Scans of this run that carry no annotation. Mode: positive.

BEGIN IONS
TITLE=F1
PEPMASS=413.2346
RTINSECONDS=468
367.1924 100
161.0957 59
311.1979 48
133.0967 40
271.2072 38
243.2129 34
161.1290 29
189.1225 27
109.0991 27
368.1932 26
347.1946 26
159.1144 26
157.0988 24
175.1111 22
125.1313 21
183.1157 20
301.9371 19
197.1299 17
147.0728 16
225.2147 15
129.0711 15
134.1047 15
120.0917 14
238.1731 14
124.0828 14
213.1589 14
122.1022 14
215.1747 14
289.2179 14
301.1716 14
367.2520 14
188.1483 14
313.2123 14
353.2158 14
147.1196 13
162.1057 13
END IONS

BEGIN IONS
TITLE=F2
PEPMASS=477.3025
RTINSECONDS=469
477.2989 100
109.0671 16
355.2243 16
228.9738 16
273.1750 15
249.1525 14
411.2352 14
395.3059 14
351.0542 14
367.2031 14
373.2304 14
409.1813 13
428.2131 13
296.3606 13
241.1228 12
267.2471 12
371.2376 12
439.3215 12
475.1516 12
230.1256 12
335.1919 11
343.2007 11
365.1618 10
165.0873 10
359.2832 10
349.2034 10
299.1921 10
367.2374 9
409.2337 9
213.1571 9
363.2096 9
412.2535 9
458.3107 9
475.3267 9
375.2209 8
415.1438 8
END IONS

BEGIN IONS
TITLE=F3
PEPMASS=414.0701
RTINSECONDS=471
116.0525 100
367.2017 33
349.2151 27
244.2209 23
183.1139 20
259.1430 20
262.1376 20
253.2055 19
327.2235 19
380.2220 19
124.1166 19
164.1501 19
175.1131 18
365.2976 18
313.2842 18
165.0207 17
301.1454 17
129.9754 16
304.9252 16
149.1030 16
286.1711 16
107.0827 15
161.0944 15
312.2072 15
372.1890 15
144.0959 14
337.1768 14
110.9561 14
345.2168 14
123.1120 13
228.9707 13
349.1586 13
317.1853 13
319.2053 13
151.1318 12
368.1913 12
END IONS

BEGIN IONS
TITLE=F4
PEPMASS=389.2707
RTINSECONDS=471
343.1954 100
361.2010 41
157.1012 37
344.1964 33
124.1255 19
297.0975 16
325.1818 16
147.0518 15
345.2112 15
159.1176 13
100.0739 13
206.0661 13
389.2762 13
185.0851 13
193.0508 13
149.1322 13
276.8814 13
241.1227 12
250.0957 12
124.0191 12
143.0848 12
245.1071 12
255.1410 12
228.1042 12
287.1921 12
118.9023 12
166.1629 12
203.1340 12
211.0584 12
305.2137 11
147.0783 11
235.0730 11
363.2170 11
163.0352 11
298.0863 11
250.0454 11
END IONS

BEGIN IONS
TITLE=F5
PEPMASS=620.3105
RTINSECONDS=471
620.3049 100
460.2639 24
349.2094 22
459.2553 21
521.3082 13
365.2300 13
564.3723 12
121.1016 11
240.1502 11
409.1718 10
123.1164 10
343.1895 10
314.1725 10
350.1373 10
618.2019 10
293.1418 10
385.1704 10
181.0514 9
617.4138 9
539.1807 9
299.1524 8
527.3145 8
537.3014 8
263.1342 8
263.1762 8
315.1928 8
339.1898 8
481.3696 8
182.1537 8
375.2361 8
486.1817 8
491.2172 8
425.2487 8
563.3549 8
313.2948 8
383.2043 8
END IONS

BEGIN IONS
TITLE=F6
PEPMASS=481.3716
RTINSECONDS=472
481.3650 100
305.2404 8
479.2568 6
187.1125 5
122.0627 5
351.1758 4
440.3180 4
327.2330 4
295.1477 4
178.0639 4
176.1117 4
342.2745 4
349.1861 4
90.9809 4
349.2169 4
356.2360 4
361.2725 4
357.2437 3
229.2259 3
343.2073 3
186.0958 3
234.1515 3
352.2433 3
439.3194 3
177.0641 3
249.1358 3
289.1573 3
237.1639 3
347.1924 3
210.9160 3
225.0358 3
377.1726 3
191.1771 3
377.3118 3
411.2422 3
479.3545 3
END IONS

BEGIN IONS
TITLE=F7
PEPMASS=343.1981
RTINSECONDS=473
343.1933 100
123.1182 25
171.0287 22
93.0694 20
179.0399 20
211.0606 19
95.0833 19
166.0282 19
121.0921 16
104.9994 14
251.1030 14
341.1795 14
158.0244 13
229.1445 13
247.1344 13
183.0297 12
271.1219 12
148.0642 12
159.0091 12
154.0197 12
139.0049 12
109.0999 12
146.9958 12
202.0596 12
119.0169 11
145.0981 11
234.1211 11
167.0383 11
177.0218 11
148.0037 11
268.0991 11
289.1844 11
91.0511 11
142.0288 11
195.1046 11
229.0722 11
END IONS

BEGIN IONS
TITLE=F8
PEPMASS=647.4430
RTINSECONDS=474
343.1942 100
344.1979 24
361.2046 23
345.2312 8
191.0617 8
328.2133 7
327.2158 6
349.2144 5
362.2079 5
263.0915 5
121.1008 4
499.2499 4
139.1082 4
329.2129 4
571.2269 4
647.4521 4
343.6828 4
326.2153 4
229.0303 4
621.3785 4
301.1411 4
407.2727 4
251.1316 3
489.1558 3
501.2507 3
293.1955 3
311.0435 3
436.9539 3
475.4191 3
572.2227 3
604.2513 3
285.1275 3
413.1295 3
123.1161 3
137.1085 3
189.1409 3
END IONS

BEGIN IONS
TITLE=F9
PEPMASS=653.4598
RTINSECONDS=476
349.2110 100
325.2121 34
373.2032 24
622.3900 24
350.2122 22
326.2197 18
349.0468 17
368.1224 17
121.0976 16
149.0592 15
245.1537 15
178.1282 15
348.2070 15
349.2818 15
321.1139 15
650.9469 14
219.2052 14
350.1733 14
327.2233 14
370.2639 14
453.2201 13
248.8853 13
287.1923 13
625.2482 13
326.1478 13
431.2450 13
515.3270 13
375.1820 12
653.4575 12
325.2750 12
345.1683 12
651.2920 12
232.1345 12
613.6871 12
362.2123 11
515.1825 11
END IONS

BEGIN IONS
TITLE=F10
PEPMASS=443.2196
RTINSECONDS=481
375.2242 100
376.2357 61
369.2243 38
422.3060 33
189.1574 27
348.2621 23
107.0847 23
305.1330 21
365.7466 20
362.2836 20
149.1343 20
422.4328 20
377.2272 19
297.0591 18
325.2564 18
293.1308 18
404.4422 18
159.1097 17
323.2137 17
441.3165 17
187.1483 17
337.2016 15
373.2717 15
145.0671 15
426.2497 14
255.0387 14
411.2750 14
365.3128 14
322.2126 13
343.2845 13
378.8524 13
323.2888 13
176.1123 12
378.3026 12
404.3141 12
373.9064 12
END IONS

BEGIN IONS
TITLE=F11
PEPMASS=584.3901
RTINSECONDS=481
584.3862 100
313.2094 39
267.1813 24
125.0982 22
133.0815 19
368.2745 19
236.1324 18
243.9985 18
339.2807 18
200.0788 18
209.1511 18
151.0972 18
356.2292 18
297.0934 17
241.0974 17
560.1332 17
205.1524 16
173.0734 16
139.0191 16
255.0927 15
385.2359 15
581.3090 15
319.1974 14
381.2541 14
581.3522 14
226.9359 14
581.5681 14
185.1416 13
401.1629 13
507.3201 13
451.3062 13
581.2383 13
324.2414 13
491.3549 13
378.2019 13
460.2884 13
END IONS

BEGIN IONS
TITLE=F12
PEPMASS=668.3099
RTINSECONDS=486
668.3048 100
95.0902 9
330.9081 8
262.9230 8
175.1175 8
192.0059 8
466.7184 8
567.2382 8
405.2940 7
216.9147 7
375.2286 7
123.1114 7
506.3015 7
408.3005 7
253.1440 7
349.1642 7
356.1681 7
373.2321 7
444.1082 7
666.4080 7
250.0220 7
290.2340 7
325.2077 7
373.1475 6
546.8345 6
582.2626 6
623.4691 6
251.0931 6
350.2733 6
202.1668 6
508.3097 6
158.9662 6
507.3072 6
232.9346 6
393.3355 6
313.2105 5
END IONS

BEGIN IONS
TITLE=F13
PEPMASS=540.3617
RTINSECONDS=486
540.3586 100
336.9254 14
201.0874 12
256.2601 12
158.9610 12
249.1795 11
264.9246 11
501.3032 11
414.1204 11
293.1540 11
200.9607 10
445.1619 10
523.3203 10
177.1143 10
405.2903 10
472.3681 10
179.1250 10
339.1956 9
459.2333 9
220.9314 9
538.0373 9
184.0730 9
326.2507 9
489.3266 9
537.3350 9
189.1268 8
266.9140 8
538.4205 8
492.2321 8
497.2831 8
521.3831 8
225.1430 8
506.2929 8
419.2514 8
424.2582 8
481.2770 8
END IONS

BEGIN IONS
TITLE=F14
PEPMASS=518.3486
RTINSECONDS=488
518.3441 100
313.2113 8
382.1948 6
189.1655 5
155.0985 5
434.2994 5
315.2151 4
476.3611 4
264.1578 4
516.3550 4
515.4329 4
121.0995 4
469.3372 4
516.3233 4
188.0967 4
339.2846 4
329.2381 4
483.2314 4
516.3970 4
340.2820 4
223.1203 3
253.1193 3
175.9537 3
441.2995 3
515.3303 3
260.2134 3
453.2910 3
478.3308 3
203.1078 3
246.9481 3
449.1769 3
347.2560 3
362.9239 3
403.2741 3
457.2615 3
END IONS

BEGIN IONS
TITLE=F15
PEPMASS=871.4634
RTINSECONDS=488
339.2848 100
340.2929 22
555.1536 18
226.9492 17
553.1576 13
341.2937 9
554.1632 9
424.9068 8
385.1068 7
462.3185 6
531.8654 6
487.0891 6
635.3646 6
465.1944 6
461.3776 6
505.3493 6
354.9117 5
554.2747 5
392.9694 5
459.9893 5
566.8935 5
474.2480 5
353.4360 5
483.2708 5
320.9455 5
433.2300 5
267.1453 5
507.3646 5
556.1420 5
341.9176 5
456.2152 5
557.1754 5
214.1629 4
398.8937 4
522.2795 4
702.8597 4
END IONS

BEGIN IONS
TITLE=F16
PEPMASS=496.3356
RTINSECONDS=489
496.3290 100
226.9527 6
158.9636 4
428.2943 3
291.1477 3
399.2598 3
461.4036 2
176.9955 2
315.7294 2
336.2740 2
401.2865 2
493.3319 2
232.0401 2
293.1445 2
247.1329 2
427.2597 2
134.0913 2
385.2203 2
278.9178 2
428.4549 2
102.0684 2
362.9242 2
480.2832 2
490.5083 2
494.5541 2
475.1763 2
223.0848 2
494.3638 2
365.1455 2
494.2267 2
350.2222 2
END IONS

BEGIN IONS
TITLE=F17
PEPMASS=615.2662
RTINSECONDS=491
539.2420 100
540.2444 38
541.2502 12
583.2258 4
510.2140 2
539.3434 2
275.1314 2
340.1828 2
538.9017 2
315.2166 2
345.0861 2
542.2631 2
615.2667 2
215.1279 2
539.3267 2
517.3607 2
539.0957 2
166.1752 2
351.2176 2
426.2739 2
539.6550 2
593.2627 2
197.0387 1
146.0948 1
167.0641 1
303.1231 1
370.2628 1
481.3519 1
540.8994 1
541.6078 1
201.1272 1
261.1259 1
539.5486 1
584.2429 1
145.0550 1
496.7158 1
END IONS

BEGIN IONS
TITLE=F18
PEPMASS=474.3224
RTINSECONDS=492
474.3166 100
158.9628 7
273.1573 5
337.2729 5
357.2115 5
453.1337 4
414.2501 4
377.2187 4
188.1101 4
336.2661 4
275.2070 4
287.2010 3
472.2621 3
107.9678 3
358.3503 3
363.2326 3
363.1779 3
471.3290 3
113.0406 3
269.1623 3
471.3679 3
200.9504 3
472.3149 3
201.0479 3
387.1869 3
388.2175 3
156.0714 3
201.9604 3
347.1982 3
337.9286 3
339.2873 3
350.8623 3
405.3144 3
213.1357 2
257.2264 2
END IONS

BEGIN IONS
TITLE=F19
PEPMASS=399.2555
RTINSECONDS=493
399.2521 100
357.2104 19
136.1131 13
171.1221 13
158.9617 13
256.0728 13
359.2219 13
173.1038 13
376.2187 12
281.2127 12
133.1045 12
375.2392 11
181.0965 11
215.1048 11
333.2118 11
355.3284 11
379.2981 11
117.0732 10
331.2058 10
251.0592 9
370.8034 8
392.3191 7
309.8479 6
297.0488 6
130.9982 4
END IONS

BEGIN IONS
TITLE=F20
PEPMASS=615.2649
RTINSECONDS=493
539.2430 100
540.2448 31
541.2532 13
615.2712 9
583.2352 7
493.9745 6
585.2360 5
349.6675 5
540.7009 5
351.2472 5
158.9692 4
597.3831 4
539.3828 4
221.0385 4
325.1380 4
339.1964 4
349.2210 4
190.0974 4
352.2849 4
542.2508 4
196.0595 3
375.2161 3
315.1957 3
517.2526 3
201.1274 3
407.3171 3
262.9174 3
410.2385 3
561.2219 3
235.1640 3
241.0789 3
499.0833 3
283.1451 3
343.2551 3
351.2211 3
416.2342 3
END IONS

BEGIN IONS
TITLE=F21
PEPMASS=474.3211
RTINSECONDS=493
474.3154 100
472.3680 14
471.3696 13
200.9518 9
179.0402 7
287.1375 7
319.2153 7
107.0847 7
375.2315 7
409.2425 7
357.2302 6
364.2296 6
165.0920 6
248.1602 6
265.2395 6
266.1738 6
301.0653 6
431.1989 6
368.1982 6
436.2638 6
326.2191 6
431.1658 6
270.1564 6
405.2858 5
341.2337 5
361.1595 5
345.1826 5
331.2630 5
410.2143 5
172.8839 5
158.9642 4
195.0882 4
205.0527 4
433.2925 4
END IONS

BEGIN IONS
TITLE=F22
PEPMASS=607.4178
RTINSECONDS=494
607.4130 100
515.3500 7
200.9514 7
605.4606 5
516.3528 4
173.0776 4
605.4127 4
296.1816 3
467.2772 3
515.4301 3
158.9617 3
439.1535 3
201.1133 2
311.2063 2
531.2556 2
515.3985 2
439.2620 2
310.1773 2
312.2312 2
314.6695 2
105.0740 2
217.1148 2
221.1716 2
235.0450 2
351.2310 2
352.2401 2
502.3700 2
509.2630 2
246.9608 2
401.2451 2
503.3206 2
245.1496 2
301.2207 2
327.1112 2
336.1974 2
550.3323 2
END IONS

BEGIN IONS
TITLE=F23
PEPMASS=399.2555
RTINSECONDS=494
399.2516 100
178.0431 14
175.1524 13
185.0606 13
174.0978 12
175.1050 12
357.1486 12
207.0555 11
305.1438 11
111.0797 11
314.3451 11
194.9338 10
117.0647 9
173.0935 9
336.2489 8
136.1109 8
248.8883 8
302.0714 8
395.0640 7
397.2863 7
376.2079 7
360.9292 4
135.1166 3
END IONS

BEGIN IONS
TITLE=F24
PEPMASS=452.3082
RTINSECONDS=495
452.3040 100
437.7121 5
144.0743 5
226.9481 5
448.6724 5
411.2634 5
428.1918 5
448.7019 5
252.8823 5
292.1813 5
386.2136 5
200.9583 4
247.2364 4
337.1363 4
363.2014 4
436.3183 4
393.1438 4
380.3341 4
393.2942 4
286.1842 4
289.2122 4
410.2469 4
367.2602 3
111.0063 3
162.0150 3
391.1732 3
409.2358 3
251.1289 3
395.2183 3
306.1598 3
341.2342 3
389.4432 3
END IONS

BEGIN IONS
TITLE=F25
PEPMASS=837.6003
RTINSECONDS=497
226.9542 100
185.0817 63
529.2475 54
362.9395 50
424.2627 50
307.1279 50
479.3496 50
430.9139 49
451.3099 48
366.2906 47
649.4272 47
579.4288 46
498.9048 45
759.6205 45
680.4634 44
499.1591 43
566.8956 43
497.3235 41
500.9205 41
634.8876 41
433.3499 40
567.1515 40
772.7977 40
516.2701 39
294.9426 38
446.3557 38
564.3088 38
321.1699 37
495.8510 36
331.1908 35
411.1921 35
472.9051 35
546.3003 35
563.1322 35
635.1534 35
822.5076 35
END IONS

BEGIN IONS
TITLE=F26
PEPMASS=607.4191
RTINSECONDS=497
607.4122 100
200.9506 46
351.2243 27
376.2378 19
403.3018 19
604.8918 19
240.1955 17
277.1785 17
405.1679 16
272.9401 16
337.3072 16
352.2956 16
289.1510 16
326.2150 15
301.2009 15
401.3067 15
175.1019 15
558.2829 15
265.1030 14
317.2089 14
336.9381 14
582.1483 14
548.2367 14
604.2751 14
131.0299 13
166.0880 13
266.9695 13
331.2162 13
266.2481 13
287.1978 13
188.1512 13
349.2065 13
332.3109 12
478.3087 12
237.0383 12
391.2824 12
END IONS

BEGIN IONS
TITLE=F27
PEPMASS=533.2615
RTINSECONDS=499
515.2452 100
533.2554 92
516.2454 39
531.2366 30
506.2640 14
513.2214 14
514.2335 13
279.2274 12
500.2045 11
195.0660 10
517.2589 9
201.1218 7
133.0609 6
257.3228 6
192.0369 6
320.0230 6
515.3895 6
463.2995 6
277.0829 6
145.0984 6
427.3517 6
137.1319 5
213.1304 5
377.7919 5
141.0705 5
473.3604 5
489.2750 5
498.2146 5
504.2051 5
295.2003 5
518.2139 5
241.0814 5
246.2233 5
386.2993 5
495.4398 5
528.8638 5
END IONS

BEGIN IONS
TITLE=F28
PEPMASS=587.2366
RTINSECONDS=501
587.2315 100
511.2111 12
527.2065 11
543.2441 7
529.2289 7
367.2886 6
422.7489 6
545.2584 6
528.2058 6
585.3866 5
478.4412 5
242.2086 5
496.1854 5
437.2464 5
503.3887 5
510.2078 5
226.9574 5
249.0394 5
381.1074 5
121.1064 5
329.1416 5
331.2500 5
541.2345 4
553.3630 4
485.2323 4
527.2460 4
547.2610 4
585.3481 4
271.2048 4
559.2233 4
177.1548 4
305.2311 4
332.2178 4
482.2273 4
331.1196 4
129.0672 4
END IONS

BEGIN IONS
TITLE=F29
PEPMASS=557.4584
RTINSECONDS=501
301.2095 100
302.2128 28
486.1598 11
169.1004 10
488.2860 9
409.1678 9
425.2715 9
513.2693 9
143.1110 8
173.0769 8
319.2195 8
555.1597 8
161.0919 8
171.0600 8
189.1469 8
138.0614 8
367.2830 8
555.3921 8
166.1630 8
426.2712 7
233.0361 7
251.0976 7
471.4322 7
511.2513 7
289.1381 7
308.1868 7
357.1585 7
431.1544 7
130.0050 7
286.9763 7
419.2982 7
204.1820 6
358.1522 6
539.2355 6
216.9276 6
314.2467 6
END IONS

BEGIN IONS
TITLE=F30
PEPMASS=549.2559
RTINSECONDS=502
549.2514 100
476.2212 32
522.2586 29
503.2469 28
504.2563 17
521.2640 15
477.2489 13
534.2308 11
173.0725 10
376.3971 10
478.2409 8
505.2574 8
111.0481 6
108.0798 6
142.9441 6
189.1630 6
419.1874 6
295.1996 6
389.1681 6
255.2074 6
301.1967 6
197.1284 6
288.2009 6
479.2068 6
331.1299 5
442.3459 5
461.1758 5
195.1133 5
524.2495 5
530.4351 5
547.3532 5
271.1159 5
291.9567 5
294.1201 5
338.3394 5
396.4138 5
END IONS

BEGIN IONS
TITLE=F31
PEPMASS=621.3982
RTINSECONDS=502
621.3927 100
529.3291 19
327.1906 7
618.3494 7
319.0945 7
135.0680 6
149.0202 5
350.8894 5
226.9930 5
616.4801 5
267.2303 5
540.3264 5
139.0356 5
233.0843 5
255.2105 5
433.3135 5
171.0753 5
123.1140 5
229.1600 5
242.9211 4
361.1673 4
459.2560 4
606.3525 4
425.9094 4
403.2386 4
368.9205 4
449.2077 4
468.2908 4
134.0637 4
249.1583 4
293.1549 4
461.2842 4
569.3847 4
261.1490 4
195.1685 4
359.9051 4
END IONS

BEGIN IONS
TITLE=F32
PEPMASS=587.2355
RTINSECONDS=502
587.2321 100
527.1975 24
447.2148 24
507.2982 23
529.3916 21
585.3470 20
133.1010 20
127.0715 19
359.2371 19
147.1143 18
544.2473 18
289.2188 18
146.1046 17
200.9554 17
175.9566 17
296.9838 17
243.1756 16
372.2345 16
550.5193 16
180.1151 15
212.1582 15
221.1244 15
334.2045 15
367.2404 15
521.2892 15
496.2510 15
529.2119 15
199.1454 15
269.1141 15
287.1275 15
321.1527 15
583.3553 15
315.1959 14
379.1704 14
482.1958 14
584.4037 14
END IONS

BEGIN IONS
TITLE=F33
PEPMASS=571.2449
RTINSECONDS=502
491.3124 100
492.3188 37
498.2074 17
421.2733 14
135.1142 13
424.2603 12
423.2543 12
447.3239 12
493.3226 11
485.3124 9
527.3600 9
301.2122 9
499.1281 9
251.0909 9
543.2402 9
368.2289 8
161.1422 8
133.0885 8
512.2543 8
294.2054 8
248.0819 8
553.2521 8
289.2222 7
467.3524 7
199.1173 7
509.2004 7
200.9469 7
425.2581 7
185.1309 7
270.1206 7
439.2121 7
176.9918 6
491.3845 6
422.2654 6
510.2294 6
317.1883 6
END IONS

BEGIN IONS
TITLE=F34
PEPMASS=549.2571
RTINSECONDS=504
476.2169 100
521.2523 72
503.2474 44
235.1269 35
400.8114 35
447.3019 34
174.9518 34
491.3451 33
344.2728 33
242.9360 32
457.1886 31
216.1828 30
269.1656 30
376.3864 30
150.1321 29
237.1362 28
226.9444 28
386.9167 28
487.2070 28
547.2383 28
319.1364 27
327.2168 27
231.0705 27
155.0463 26
126.0637 26
294.1534 26
463.2427 26
477.3600 26
181.0988 25
248.1878 25
505.2495 25
171.0593 25
355.2113 25
509.3394 24
547.4402 24
173.0762 24
END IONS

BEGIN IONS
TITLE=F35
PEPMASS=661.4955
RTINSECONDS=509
109.1004 100
369.2672 41
315.2019 37
380.2448 34
135.0791 31
148.0786 31
373.2246 31
265.1863 30
157.0899 30
163.1081 30
220.1275 30
377.2477 28
194.1021 28
345.2371 27
305.2191 27
659.3848 27
160.0421 26
208.1329 26
240.1675 26
329.2050 26
128.1078 26
161.0911 26
209.1304 26
275.1673 26
285.1606 26
219.1335 25
221.1207 25
259.1450 25
323.1879 25
374.2519 25
596.3312 25
265.1610 25
393.3041 25
393.3357 25
488.8907 25
107.0826 25
END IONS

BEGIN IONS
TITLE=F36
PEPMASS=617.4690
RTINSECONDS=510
226.9449 100
264.1258 88
338.1710 71
107.9680 70
175.9566 70
288.2482 69
156.0320 68
464.1923 68
158.9617 66
191.0701 66
328.2281 66
549.2124 66
327.2266 65
360.2147 65
389.2857 65
231.9341 64
306.2780 64
525.2224 60
201.1670 58
590.3508 58
456.8791 56
583.5282 56
273.2237 55
285.1815 55
299.1966 53
318.2844 53
333.2881 53
524.3516 53
416.1937 52
110.1085 51
326.9745 51
324.2523 49
137.0224 48
381.1415 48
533.2668 48
311.2438 47
END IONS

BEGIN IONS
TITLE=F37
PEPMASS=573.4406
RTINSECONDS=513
573.4345 100
571.3904 13
543.2936 10
180.1063 10
571.1694 10
147.0003 8
436.2249 8
172.8807 8
109.1038 7
160.1174 7
320.2177 7
411.2413 7
177.0134 7
200.9630 7
503.3584 7
269.1358 7
265.1154 7
557.4122 7
196.1034 6
226.9455 6
461.3036 6
491.3328 6
158.9611 6
240.2629 6
361.2528 6
258.1269 6
419.3120 6
492.3154 6
510.4026 6
187.1475 6
257.0569 6
313.2719 6
502.8545 6
196.0393 6
321.0551 6
488.3315 6
END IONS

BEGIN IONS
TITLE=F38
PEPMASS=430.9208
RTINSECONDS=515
429.2997 100
158.9623 33
399.2862 26
226.9471 20
429.3539 14
293.2017 13
165.0583 12
159.9640 10
365.2321 9
391.1684 9
429.2173 8
189.1597 8
142.9936 8
389.3317 8
390.1883 8
178.1673 8
301.2095 8
400.2879 7
187.0034 7
227.9583 7
414.3512 7
199.9122 7
384.3293 7
233.0377 7
390.2630 7
428.2401 6
177.1619 6
347.2369 6
428.2767 6
392.1603 6
316.2274 6
387.1514 6
294.9388 5
400.0505 5
319.1184 5
409.2020 5
END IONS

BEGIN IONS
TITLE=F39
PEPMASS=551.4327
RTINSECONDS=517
459.3608 100
205.1576 66
460.3675 47
123.1178 40
551.4247 40
169.1052 39
165.1290 39
105.0710 37
445.3553 32
245.1893 32
145.0995 31
211.1488 31
171.1152 30
149.0971 30
191.1529 29
133.1010 29
121.0968 27
348.2469 27
135.0786 26
197.1313 25
303.2071 24
119.0840 21
223.1577 21
106.0720 21
158.9594 21
163.1087 21
122.8670 20
283.2292 20
227.1492 20
314.2041 20
337.2619 19
112.0572 19
461.3678 19
159.1125 19
93.0697 18
147.1180 18
END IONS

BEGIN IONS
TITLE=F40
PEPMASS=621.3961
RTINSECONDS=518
621.3916 100
619.3929 33
368.2220 19
353.2437 19
529.3364 19
105.0701 15
194.1125 14
319.2726 14
231.1439 12
177.0964 11
123.1164 11
480.2142 11
349.2161 10
275.1552 10
226.9552 10
575.4133 10
579.1383 10
545.4417 10
566.3483 10
145.1033 9
468.3644 9
216.9216 9
409.2400 9
415.2365 9
444.3074 9
337.9299 9
178.0910 8
369.2343 8
424.2517 8
497.2762 8
511.3217 8
530.3535 8
606.3874 8
617.4100 8
158.9644 8
519.4374 8
END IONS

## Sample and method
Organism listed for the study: Scleractinia
MS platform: maXis
Preparation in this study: Scrapings from ARMS units extracted and analysed by LC-MS/MS on a Bruker maXis qTOF.
Study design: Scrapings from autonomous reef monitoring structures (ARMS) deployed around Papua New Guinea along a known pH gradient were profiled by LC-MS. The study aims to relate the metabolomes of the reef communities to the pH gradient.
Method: maXis qTOF LC-MS
Setting: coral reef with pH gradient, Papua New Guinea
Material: ARMS unit scrapings
Data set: Papua New Guinea pH gradient ARMS
Keywords: marine, coral, ARMS
